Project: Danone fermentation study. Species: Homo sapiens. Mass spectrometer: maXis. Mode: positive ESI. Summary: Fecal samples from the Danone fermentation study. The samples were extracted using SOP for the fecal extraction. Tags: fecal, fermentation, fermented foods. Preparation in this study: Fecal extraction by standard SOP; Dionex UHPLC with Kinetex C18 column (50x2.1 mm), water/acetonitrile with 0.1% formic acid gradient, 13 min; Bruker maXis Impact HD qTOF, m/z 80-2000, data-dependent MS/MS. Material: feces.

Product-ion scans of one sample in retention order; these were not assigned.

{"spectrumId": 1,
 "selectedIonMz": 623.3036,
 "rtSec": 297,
 "x": [125.096, 209.078, 210.083, 223.946, 227.127, 233.083, 249.149, 309.137, 337.105, 377.228, 413.267, 415.231, 416.140, 426.231, 427.187, 429.171, 434.328, 435.202, 436.173, 437.170, 437.208, 460.785, 525.820, 529.303, 621.302, 621.347, 621.415, 623.303],
 "rel_int": [4, 11, 3, 2, 4, 2, 2, 2, 3, 2, 2, 2, 2, 2, 2, 2, 2, 6, 2, 2, 2, 2, 2, 2, 4, 3, 15, 100]}

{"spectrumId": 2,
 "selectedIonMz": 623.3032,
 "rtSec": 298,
 "x": [125.095, 171.102, 189.110, 195.088, 209.074, 211.098, 221.152, 227.133, 233.078, 288.149, 307.194, 337.109, 379.110, 415.224, 421.072, 421.252, 435.201, 437.218, 507.180, 563.353, 592.433, 607.294, 619.298, 620.459, 621.287, 621.328, 621.418, 623.304],
 "rel_int": [4, 5, 3, 3, 6, 4, 4, 7, 3, 3, 5, 7, 3, 4, 3, 3, 12, 8, 3, 3, 3, 4, 4, 3, 4, 6, 25, 100]}

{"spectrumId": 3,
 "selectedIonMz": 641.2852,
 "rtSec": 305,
 "x": [197.056, 209.050, 213.071, 221.153, 227.064, 227.129, 245.070, 263.079, 301.088, 303.109, 319.102, 325.158, 331.206, 337.096, 337.216, 415.166, 416.170, 437.199, 453.180, 454.197, 469.034, 471.194, 568.703, 586.753, 625.345, 639.296, 639.341, 641.283],
 "rel_int": [5, 6, 4, 5, 15, 28, 29, 32, 8, 13, 4, 4, 4, 5, 4, 9, 7, 5, 29, 6, 5, 16, 4, 7, 7, 6, 10, 100]}

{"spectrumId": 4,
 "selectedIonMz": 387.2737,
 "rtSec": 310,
 "x": [93.070, 99.079, 105.033, 113.099, 113.996, 123.082, 129.969, 149.096, 174.952, 181.122, 187.147, 190.951, 208.955, 247.081, 251.010, 259.214, 265.181, 286.095, 286.174, 287.048, 292.144, 309.286, 310.992, 323.011, 326.120, 365.154, 385.256, 387.272],
 "rel_int": [7, 4, 7, 3, 4, 3, 3, 3, 4, 3, 3, 3, 4, 4, 3, 3, 3, 5, 4, 5, 3, 4, 3, 4, 4, 3, 7, 100]}

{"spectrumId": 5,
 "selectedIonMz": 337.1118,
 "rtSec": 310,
 "x": [81.062, 83.052, 107.044, 109.097, 110.069, 113.097, 117.016, 134.105, 145.084, 150.020, 151.100, 152.113, 156.098, 177.136, 179.089, 194.159, 195.087, 203.104, 260.180, 283.123, 295.187, 301.208, 315.099, 324.134, 330.213, 334.884, 335.139, 335.219],
 "rel_int": [2, 3, 2, 2, 3, 2, 2, 2, 3, 3, 2, 3, 3, 4, 3, 2, 3, 4, 3, 2, 2, 4, 2, 3, 4, 5, 2, 100]}

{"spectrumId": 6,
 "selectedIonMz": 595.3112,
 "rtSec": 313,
 "x": [122.031, 123.038, 162.059, 191.101, 225.018, 225.180, 275.127, 277.173, 311.125, 337.110, 353.232, 355.165, 356.214, 363.211, 381.142, 386.243, 393.220, 397.218, 407.195, 415.736, 437.210, 470.265, 506.214, 558.365, 571.809, 593.326, 593.783, 595.306],
 "rel_int": [9, 7, 10, 6, 7, 7, 6, 7, 18, 9, 7, 7, 6, 8, 6, 6, 8, 7, 6, 7, 12, 9, 7, 7, 7, 62, 7, 100]}

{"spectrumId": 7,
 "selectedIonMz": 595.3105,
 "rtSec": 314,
 "x": [121.063, 157.103, 180.102, 207.111, 211.094, 213.093, 227.134, 242.141, 253.143, 269.137, 283.149, 311.136, 337.104, 338.105, 355.178, 407.204, 421.265, 423.201, 427.215, 437.208, 438.214, 439.234, 592.320, 592.364, 592.829, 593.247, 593.334, 595.311],
 "rel_int": [5, 5, 4, 5, 5, 4, 4, 4, 4, 6, 4, 9, 6, 5, 6, 10, 4, 5, 4, 7, 8, 4, 10, 7, 4, 6, 18, 100]}

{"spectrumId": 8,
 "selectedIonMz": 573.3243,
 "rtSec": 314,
 "x": [139.110, 155.102, 165.092, 171.102, 189.111, 227.130, 228.134, 261.108, 262.113, 337.104, 338.108, 365.131, 366.222, 367.211, 383.197, 385.226, 386.234, 397.222, 399.233, 415.221, 535.340, 539.322, 555.316, 556.318, 557.335, 570.297, 571.309, 571.351],
 "rel_int": [7, 8, 10, 17, 7, 53, 12, 44, 17, 100, 14, 8, 8, 16, 8, 27, 8, 12, 8, 9, 7, 9, 27, 12, 8, 8, 9, 12]}

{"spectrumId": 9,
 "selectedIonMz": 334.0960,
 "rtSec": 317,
 "x": [105.033, 149.059, 150.063, 197.012, 215.023, 334.097],
 "rel_int": [10, 100, 13, 2, 2, 15]}

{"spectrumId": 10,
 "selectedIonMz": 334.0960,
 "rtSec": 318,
 "x": [105.033, 149.059, 150.062, 197.012, 215.023, 334.097],
 "rel_int": [13, 100, 15, 3, 3, 21]}

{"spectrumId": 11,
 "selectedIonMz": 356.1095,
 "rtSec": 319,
 "x": [105.033, 106.035, 149.059, 150.063, 160.994, 161.138, 163.025, 163.074, 179.003, 197.012, 208.054, 215.021, 217.058, 221.154, 267.052, 285.066, 311.081, 356.109],
 "rel_int": [23, 3, 100, 2, 4, 2, 3, 2, 4, 5, 3, 4, 3, 2, 5, 3, 7, 45]}

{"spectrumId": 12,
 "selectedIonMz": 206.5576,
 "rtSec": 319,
 "x": [95.050, 95.088, 105.033, 106.024, 106.041, 118.004, 121.088, 135.988, 147.113, 150.990, 160.985, 165.114, 166.098, 179.005, 179.971, 184.940, 195.052, 197.011, 204.055],
 "rel_int": [5, 4, 100, 6, 7, 4, 7, 5, 4, 9, 8, 6, 7, 13, 4, 5, 13, 56, 6]}

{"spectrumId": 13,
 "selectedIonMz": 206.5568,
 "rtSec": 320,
 "x": [77.038, 84.960, 105.033, 106.038, 109.102, 124.088, 128.046, 132.972, 148.085, 150.986, 153.097, 160.990, 162.989, 164.885, 165.113, 166.104, 168.989, 178.998, 180.012, 187.131, 195.050, 195.185, 197.011, 198.013, 204.055],
 "rel_int": [4, 3, 100, 6, 4, 4, 5, 4, 6, 3, 7, 10, 5, 6, 34, 7, 4, 3, 5, 5, 13, 4, 26, 6, 11]}

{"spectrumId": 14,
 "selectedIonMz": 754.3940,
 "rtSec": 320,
 "x": [149.060, 198.049, 225.224, 268.261, 269.258, 299.259, 300.261, 315.123, 337.106, 379.221, 396.681, 422.265, 423.281, 437.172, 440.278, 441.209, 441.281, 442.209, 442.278, 751.363, 751.417],
 "rel_int": [18, 3, 2, 6, 2, 49, 13, 3, 10, 3, 2, 13, 4, 2, 100, 22, 23, 4, 4, 2, 2]}

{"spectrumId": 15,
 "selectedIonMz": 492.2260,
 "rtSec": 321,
 "x": [105.033, 149.059, 160.988, 179.001, 184.070, 197.013, 215.024, 334.097, 335.101, 335.175, 371.080, 475.106],
 "rel_int": [11, 22, 4, 3, 2, 7, 7, 100, 9, 2, 4, 9]}

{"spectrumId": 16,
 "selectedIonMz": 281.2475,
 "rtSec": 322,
 "x": [79.053, 81.070, 85.101, 95.085, 97.099, 99.044, 99.080, 109.101, 111.072, 121.105, 149.134, 155.142, 159.119, 165.129, 165.157, 182.965, 188.074, 191.177, 195.047, 201.861, 203.859, 215.021, 237.057, 244.046, 245.224, 251.161, 252.269, 274.162],
 "rel_int": [47, 88, 40, 100, 39, 79, 41, 37, 33, 81, 64, 39, 33, 53, 37, 39, 36, 36, 40, 56, 67, 49, 43, 35, 35, 48, 76, 39]}

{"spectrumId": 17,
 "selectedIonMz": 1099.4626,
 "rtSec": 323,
 "x": [121.867, 161.096, 171.119, 192.095, 232.118, 245.135, 408.660, 417.244, 477.271, 532.142, 537.275, 538.297, 619.285, 652.335, 740.327, 799.354, 800.367, 859.377, 919.390, 920.390, 921.396, 979.406, 980.437, 1039.435, 1040.451, 1042.506, 1096.555, 1099.461],
 "rel_int": [3, 4, 5, 4, 4, 3, 4, 6, 5, 5, 7, 5, 4, 4, 5, 6, 3, 9, 12, 5, 4, 6, 5, 15, 7, 4, 3, 100]}

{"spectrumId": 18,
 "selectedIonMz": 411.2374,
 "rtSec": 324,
 "x": [88.035, 113.059, 115.075, 123.041, 149.058, 149.080, 150.062, 151.076, 155.141, 189.110, 209.150, 217.076, 232.181, 275.196, 279.128, 282.076, 282.237, 300.046, 312.081, 357.288, 366.120, 371.104, 373.272, 381.154, 407.457, 409.198, 409.350, 411.237],
 "rel_int": [2, 2, 2, 2, 14, 3, 2, 3, 2, 2, 2, 2, 2, 3, 2, 3, 2, 2, 2, 2, 2, 2, 2, 2, 2, 2, 5, 100]}

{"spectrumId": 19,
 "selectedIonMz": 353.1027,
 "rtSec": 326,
 "x": [143.011, 215.024, 233.079, 234.081, 261.227, 262.218, 351.324, 353.100],
 "rel_int": [3, 3, 100, 12, 3, 2, 2, 64]}

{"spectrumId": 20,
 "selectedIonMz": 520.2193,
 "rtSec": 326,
 "x": [105.033, 124.044, 125.098, 135.120, 143.113, 149.059, 150.066, 184.069, 193.084, 223.113, 275.126, 276.129, 281.141, 282.081, 293.102, 294.112, 325.208, 334.048, 337.102, 337.280, 350.088, 356.113, 360.278, 430.156, 517.279, 517.312, 517.355, 518.324],
 "rel_int": [7, 5, 7, 8, 10, 100, 20, 34, 12, 10, 5, 8, 6, 9, 43, 7, 6, 5, 10, 9, 5, 5, 9, 5, 12, 17, 9, 7]}

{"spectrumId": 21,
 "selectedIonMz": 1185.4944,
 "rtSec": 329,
 "x": [171.121, 181.099, 192.111, 201.085, 284.116, 351.195, 383.245, 506.311, 523.321, 563.303, 585.228, 702.305, 825.378, 826.360, 901.263, 903.583, 945.398, 946.410, 965.766, 1005.435, 1006.427, 1065.460, 1066.420, 1066.475, 1125.471, 1126.487, 1127.480, 1185.493],
 "rel_int": [2, 3, 2, 2, 2, 2, 2, 2, 2, 3, 2, 3, 2, 2, 2, 2, 2, 2, 2, 4, 3, 4, 2, 4, 13, 4, 5, 100]}

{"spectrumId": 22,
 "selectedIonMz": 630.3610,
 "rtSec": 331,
 "x": [109.066, 144.069, 155.008, 162.075, 173.021, 229.045, 262.119, 272.311, 274.110, 286.070, 297.238, 307.206, 313.238, 337.079, 337.114, 341.092, 369.234, 381.225, 439.189, 439.232, 469.295, 470.302, 549.343, 595.355, 598.101, 610.358, 627.363, 630.354],
 "rel_int": [11, 16, 41, 100, 13, 30, 10, 10, 12, 13, 15, 10, 11, 10, 23, 10, 10, 11, 12, 10, 42, 23, 10, 10, 11, 16, 10, 73]}

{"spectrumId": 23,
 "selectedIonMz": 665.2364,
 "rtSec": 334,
 "x": [337.105, 338.108, 351.120, 352.123, 409.062, 663.345],
 "rel_int": [46, 9, 100, 22, 3, 7]}

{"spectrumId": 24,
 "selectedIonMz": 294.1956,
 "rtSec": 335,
 "x": [83.085, 85.099, 89.059, 90.015, 93.020, 96.866, 109.102, 112.028, 121.033, 131.001, 147.124, 149.014, 167.021, 183.173, 184.178, 193.126, 203.111, 204.115, 212.116, 223.048, 257.145, 257.212, 258.210, 275.154, 275.216, 276.162, 277.211, 294.196],
 "rel_int": [2, 4, 3, 3, 4, 3, 3, 33, 11, 9, 2, 18, 2, 3, 6, 3, 70, 3, 7, 13, 6, 12, 3, 16, 2, 3, 3, 100]}

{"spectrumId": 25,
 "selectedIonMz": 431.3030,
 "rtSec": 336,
 "x": [85.102, 95.084, 112.029, 131.000, 149.011, 149.063, 155.100, 185.133, 195.105, 203.111, 208.087, 223.051, 245.071, 257.218, 259.286, 275.155, 287.310, 294.195, 294.696, 295.160, 295.196, 296.205, 300.201, 317.213, 331.177, 402.227, 412.205, 429.275],
 "rel_int": [4, 5, 18, 5, 5, 5, 3, 3, 3, 7, 3, 10, 4, 7, 3, 6, 4, 100, 41, 4, 7, 3, 4, 3, 5, 3, 3, 6]}

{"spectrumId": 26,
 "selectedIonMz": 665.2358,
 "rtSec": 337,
 "x": [133.086, 337.104, 338.112, 339.106, 351.120, 352.124, 663.321, 663.429],
 "rel_int": [2, 75, 25, 3, 100, 21, 3, 6]}

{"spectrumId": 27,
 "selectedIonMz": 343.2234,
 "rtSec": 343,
 "x": [83.049, 95.046, 97.100, 105.033, 106.037, 123.075, 135.082, 136.928, 156.985, 163.076, 164.078, 209.897, 223.166, 235.204, 270.151, 270.231, 283.039, 289.250, 295.196, 298.309, 299.119, 307.256, 324.200, 324.302, 325.285, 326.219, 341.198, 343.221],
 "rel_int": [8, 8, 7, 38, 7, 6, 12, 7, 7, 100, 6, 9, 10, 7, 7, 8, 8, 9, 8, 7, 7, 7, 7, 10, 12, 7, 17, 85]}

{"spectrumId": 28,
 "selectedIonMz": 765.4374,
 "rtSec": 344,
 "x": [145.100, 171.105, 191.143, 217.163, 224.098, 227.060, 247.089, 325.171, 344.194, 348.054, 353.167, 395.023, 409.228, 415.236, 436.273, 438.282, 442.779, 454.287, 467.002, 497.255, 564.268, 577.334, 578.183, 643.357, 665.245, 716.501, 763.439, 765.436],
 "rel_int": [15, 8, 8, 8, 8, 9, 9, 8, 9, 9, 8, 8, 8, 9, 9, 8, 9, 10, 9, 8, 10, 9, 8, 8, 10, 8, 29, 100]}

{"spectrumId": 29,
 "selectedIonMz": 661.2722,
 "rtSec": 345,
 "x": [85.058, 95.051, 155.104, 174.021, 200.104, 217.020, 218.035, 218.139, 270.930, 282.058, 291.096, 301.164, 321.171, 337.106, 338.104, 345.186, 347.161, 349.245, 351.217, 365.143, 369.193, 383.307, 510.589, 644.373, 657.385, 658.353, 659.381, 659.431],
 "rel_int": [9, 6, 12, 7, 7, 7, 7, 7, 6, 7, 15, 7, 7, 42, 10, 15, 100, 9, 8, 12, 6, 7, 9, 7, 11, 7, 14, 9]}

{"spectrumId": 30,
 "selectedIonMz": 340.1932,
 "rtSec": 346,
 "x": [77.037, 79.054, 81.064, 101.060, 104.106, 105.034, 105.068, 121.098, 125.098, 145.097, 157.135, 163.071, 166.089, 167.144, 179.134, 201.166, 215.027, 231.002, 252.947, 265.258, 267.158, 283.138, 306.247, 321.236, 327.740, 335.187, 337.100, 338.110],
 "rel_int": [3, 3, 3, 2, 3, 7, 2, 5, 4, 3, 4, 13, 2, 3, 4, 3, 2, 4, 5, 3, 3, 3, 3, 4, 4, 3, 5, 100]}

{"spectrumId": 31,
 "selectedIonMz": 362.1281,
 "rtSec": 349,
 "x": [105.033, 106.037, 163.075, 164.079, 215.025, 362.128],
 "rel_int": [24, 3, 100, 14, 3, 16]}

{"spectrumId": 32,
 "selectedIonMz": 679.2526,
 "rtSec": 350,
 "x": [337.105, 338.107, 339.112, 365.135, 366.140, 367.144, 676.394],
 "rel_int": [100, 22, 3, 58, 16, 2, 2]}

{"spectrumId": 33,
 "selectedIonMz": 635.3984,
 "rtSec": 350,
 "x": [133.083, 163.111, 173.992, 177.112, 221.135, 224.059, 268.093, 275.122, 291.164, 331.193, 333.198, 336.149, 337.104, 337.241, 343.237, 349.133, 365.135, 366.140, 371.188, 387.189, 463.198, 465.061, 479.076, 632.371, 632.882, 633.362, 633.425, 635.402],
 "rel_int": [12, 11, 9, 9, 18, 9, 8, 9, 8, 8, 9, 8, 13, 8, 9, 8, 100, 21, 8, 8, 8, 8, 9, 30, 26, 26, 13, 80]}

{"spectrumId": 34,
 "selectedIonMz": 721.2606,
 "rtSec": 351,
 "x": [163.076, 164.079, 365.055, 365.135, 366.143, 367.140, 379.115, 380.122, 381.115, 451.045, 718.472, 719.430],
 "rel_int": [19, 2, 2, 100, 17, 5, 38, 7, 4, 2, 2, 3]}

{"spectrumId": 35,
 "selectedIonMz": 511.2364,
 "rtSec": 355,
 "x": [89.061, 119.085, 121.100, 123.088, 125.059, 127.033, 145.065, 148.120, 163.076, 165.137, 178.125, 242.284, 257.165, 293.210, 327.291, 355.773, 378.184, 379.181, 407.230, 444.745, 451.211, 452.216, 453.231, 501.182, 508.281, 509.177, 509.374, 511.232],
 "rel_int": [8, 9, 6, 6, 6, 6, 6, 6, 8, 6, 6, 7, 6, 7, 6, 6, 10, 18, 8, 6, 12, 10, 9, 6, 9, 8, 7, 100]}

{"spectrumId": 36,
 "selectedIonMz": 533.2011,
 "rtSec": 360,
 "x": [105.033, 160.992, 163.075, 179.003, 197.014, 215.024, 301.109, 362.128, 363.132, 364.124, 381.099, 399.112, 400.117, 503.137, 504.140, 521.149],
 "rel_int": [13, 3, 18, 3, 5, 3, 4, 100, 11, 3, 2, 10, 2, 17, 6, 4]}

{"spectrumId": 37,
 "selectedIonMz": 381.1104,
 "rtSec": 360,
 "x": [83.053, 105.035, 125.095, 131.084, 143.104, 147.120, 149.098, 151.154, 155.104, 159.112, 160.991, 163.070, 179.147, 189.162, 197.014, 205.059, 210.163, 213.047, 266.025, 308.257, 311.048, 319.255, 324.214, 328.069, 361.068, 361.242, 363.240, 381.113],
 "rel_int": [6, 6, 8, 6, 7, 6, 6, 6, 6, 5, 11, 11, 7, 5, 11, 6, 6, 6, 7, 9, 5, 5, 5, 10, 5, 5, 7, 100]}

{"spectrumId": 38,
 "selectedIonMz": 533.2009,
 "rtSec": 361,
 "x": [105.033, 163.075, 164.078, 179.002, 197.011, 215.024, 301.108, 362.128, 363.130, 381.101, 399.111, 503.138, 504.142, 521.148, 522.153],
 "rel_int": [11, 19, 3, 3, 5, 4, 5, 100, 10, 3, 9, 15, 4, 7, 2]}

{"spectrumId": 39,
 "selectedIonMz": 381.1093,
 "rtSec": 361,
 "x": [80.057, 99.083, 105.031, 107.081, 109.100, 129.069, 139.104, 153.127, 157.095, 163.084, 175.151, 193.058, 197.055, 199.149, 203.143, 212.978, 214.060, 218.082, 246.229, 247.168, 255.127, 285.094, 288.184, 341.213, 347.223, 352.254, 365.154, 381.109],
 "rel_int": [7, 11, 6, 6, 14, 7, 5, 5, 6, 8, 6, 7, 6, 5, 7, 5, 5, 9, 6, 8, 5, 5, 8, 7, 7, 5, 9, 100]}

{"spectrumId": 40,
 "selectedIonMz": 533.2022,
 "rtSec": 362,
 "x": [105.033, 163.076, 197.012, 215.021, 301.108, 362.128, 363.132, 364.127, 399.112, 503.137, 504.141, 521.147],
 "rel_int": [7, 12, 2, 2, 3, 100, 11, 2, 6, 7, 4, 4]}

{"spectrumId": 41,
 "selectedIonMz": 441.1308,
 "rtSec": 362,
 "x": [87.045, 95.051, 97.043, 98.983, 101.068, 105.033, 135.150, 145.057, 155.104, 163.075, 164.081, 165.010, 165.083, 187.157, 275.166, 283.241, 293.048, 301.215, 332.163, 339.160, 342.176, 343.159, 344.157, 365.166, 379.263, 397.230, 416.029, 438.315],
 "rel_int": [3, 3, 2, 5, 6, 18, 3, 3, 2, 100, 8, 2, 3, 3, 4, 4, 3, 3, 4, 2, 2, 10, 3, 2, 3, 2, 2, 3]}

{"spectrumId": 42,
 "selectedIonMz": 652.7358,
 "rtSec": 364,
 "x": [87.045, 89.059, 102.069, 121.062, 133.085, 144.078, 147.080, 155.099, 163.078, 175.097, 177.114, 188.104, 209.115, 221.138, 232.130, 247.203, 291.231, 337.107, 355.224, 365.142, 451.230, 539.291, 649.413, 649.452, 650.450, 650.745, 651.086, 652.734],
 "rel_int": [11, 43, 11, 14, 56, 12, 11, 14, 18, 14, 31, 19, 11, 15, 17, 19, 11, 22, 17, 17, 21, 11, 12, 12, 13, 23, 28, 100]}

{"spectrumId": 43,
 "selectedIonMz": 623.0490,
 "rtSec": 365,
 "x": [89.058, 121.064, 127.150, 133.086, 144.078, 146.095, 166.088, 177.112, 188.102, 199.127, 210.117, 221.138, 247.204, 254.144, 265.162, 276.154, 291.236, 365.135, 407.211, 451.227, 615.722, 616.044, 616.386, 617.379, 617.712, 618.042, 621.399, 623.045],
 "rel_int": [80, 26, 17, 100, 19, 20, 17, 72, 20, 19, 32, 24, 28, 23, 17, 16, 24, 70, 16, 26, 27, 16, 17, 31, 20, 25, 30, 72]}

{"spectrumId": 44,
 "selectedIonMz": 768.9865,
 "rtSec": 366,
 "x": [87.043, 89.060, 121.066, 131.072, 133.086, 144.077, 147.079, 165.091, 175.098, 177.113, 221.138, 243.153, 247.206, 265.165, 287.179, 291.233, 407.211, 451.231, 495.256, 595.332, 728.418, 757.997, 760.481, 760.971, 761.478, 766.511, 767.010, 768.987],
 "rel_int": [6, 23, 6, 4, 31, 5, 4, 4, 4, 16, 9, 5, 14, 5, 4, 11, 7, 7, 5, 4, 6, 6, 4, 8, 4, 31, 25, 100]}

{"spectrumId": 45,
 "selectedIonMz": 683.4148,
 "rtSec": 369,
 "x": [85.101, 87.044, 89.059, 121.065, 127.148, 133.086, 144.076, 155.098, 165.092, 177.112, 199.127, 221.139, 243.151, 247.205, 265.165, 287.177, 291.232, 335.258, 365.135, 407.204, 451.227, 672.418, 672.919, 673.422, 680.402, 680.931, 681.434, 683.410],
 "rel_int": [2, 2, 9, 2, 2, 12, 2, 1, 2, 12, 2, 5, 3, 3, 4, 1, 4, 1, 2, 1, 2, 7, 4, 2, 2, 52, 36, 100]}

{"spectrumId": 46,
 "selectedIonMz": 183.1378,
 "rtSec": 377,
 "x": [99.041, 113.066, 124.090, 137.130, 141.957, 149.100, 155.105, 159.969, 177.949, 183.140],
 "rel_int": [8, 13, 6, 6, 6, 13, 10, 16, 7, 100]}

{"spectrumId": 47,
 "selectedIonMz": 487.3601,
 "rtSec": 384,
 "x": [83.051, 89.057, 97.101, 111.115, 117.091, 123.117, 133.094, 144.074, 153.084, 177.112, 187.037, 188.095, 190.166, 210.113, 246.045, 279.703, 301.226, 359.211, 373.231, 375.198, 392.762, 470.335, 484.282, 484.322, 485.286, 485.345, 485.792, 487.359],
 "rel_int": [1, 2, 1, 1, 1, 1, 1, 2, 1, 1, 1, 1, 1, 1, 1, 1, 1, 1, 1, 1, 1, 1, 1, 1, 1, 17, 1, 100]}

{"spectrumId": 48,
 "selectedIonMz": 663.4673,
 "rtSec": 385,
 "x": [87.045, 89.061, 133.086, 184.075, 323.264, 331.180, 337.107, 365.134, 365.255, 366.146, 660.522, 661.395, 661.453, 661.525, 663.465],
 "rel_int": [1, 1, 1, 1, 1, 1, 1, 3, 1, 1, 1, 1, 4, 1, 100]}

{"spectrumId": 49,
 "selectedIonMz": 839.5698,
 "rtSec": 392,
 "x": [133.086, 178.117, 835.620, 836.621, 839.571],
 "rel_int": [1, 1, 4, 3, 100]}

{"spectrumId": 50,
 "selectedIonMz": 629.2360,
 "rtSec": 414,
 "x": [85.101, 123.121, 133.085, 153.076, 167.070, 177.115, 210.135, 261.106, 287.084, 317.174, 337.116, 351.293, 408.358, 409.128, 410.128, 411.325, 415.263, 457.338, 507.170, 508.203, 611.466, 626.443, 626.895, 627.311, 627.397, 627.446, 627.502, 629.235],
 "rel_int": [2, 2, 5, 2, 3, 3, 2, 14, 4, 3, 3, 4, 2, 20, 6, 2, 3, 2, 3, 6, 5, 3, 3, 3, 5, 4, 2, 100]}

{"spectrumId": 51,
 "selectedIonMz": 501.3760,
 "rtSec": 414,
 "x": [87.049, 89.060, 101.940, 149.125, 155.009, 177.137, 241.138, 259.142, 311.109, 331.303, 334.942, 350.082, 377.205, 383.284, 417.411, 441.318, 461.279, 466.360, 468.383, 481.336, 485.365, 493.328, 498.279, 498.370, 499.269, 499.315, 499.374, 501.376],
 "rel_int": [1, 1, 2, 1, 2, 1, 1, 1, 1, 1, 1, 1, 1, 1, 1, 1, 1, 2, 1, 1, 2, 1, 3, 3, 2, 3, 36, 100]}
